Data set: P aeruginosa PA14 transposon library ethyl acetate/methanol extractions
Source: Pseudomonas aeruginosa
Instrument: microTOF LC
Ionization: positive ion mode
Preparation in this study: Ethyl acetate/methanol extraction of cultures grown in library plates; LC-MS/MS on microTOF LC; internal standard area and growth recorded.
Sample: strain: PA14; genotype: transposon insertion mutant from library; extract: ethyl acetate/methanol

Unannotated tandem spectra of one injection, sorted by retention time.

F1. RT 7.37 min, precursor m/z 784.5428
"m/z","height"
"122.096","1000"
"123.097","166"
"124.089","136"
"551.334","71"
"495.254","53"
"607.402","40"
"121.970","33"
"383.178","32"
"363.171","31"
"663.448","28"

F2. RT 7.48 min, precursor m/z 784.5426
"m/z","height"
"122.097","1000"
"123.100","158"
"124.084","121"
"551.313","100"
"607.383","86"
"420.306","84"
"781.494","70"
"260.157","65"
"125.070","63"
"439.197","63"
"577.383","63"
"685.394","51"
"383.139","47"

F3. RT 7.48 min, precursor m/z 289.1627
"m/z","height"
"175.062","1000"
"287.185","470"
"146.057","411"
"189.079","358"
"159.059","331"
"188.069","291"
"286.176","258"
"187.055","238"
"172.073","205"
"186.024","205"
"160.064","172"
"201.784","159"
"214.118","146"
"227.125","139"
"190.079","132"

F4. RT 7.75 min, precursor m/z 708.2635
"m/z","height"
"667.243","1000"
"669.237","469"
"668.245","344"
"670.241","143"
"653.209","113"
"685.257","111"
"383.086","97"
"317.035","91"
"315.059","77"
"651.224","77"
"595.140","75"
"461.078","72"
"299.034","68"
"385.086","66"
"261.166","59"
"652.210","55"
"333.059","52"
"435.120","52"
"477.153","52"
"384.087","49"
"335.058","48"
"279.118","45"
"301.029","42"
"433.115","37"
"635.186","35"
"671.228","34"
"334.050","34"
"401.083","33"

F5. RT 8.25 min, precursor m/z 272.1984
"m/z","height"
"159.070","1000"
"270.190","629"
"172.075","609"
"184.074","550"
"160.076","391"
"175.064","285"
"186.095","252"
"215.147","192"
"158.058","185"
"182.057","146"
"168.085","139"
"185.088","133"
"225.095","133"
"147.077","126"
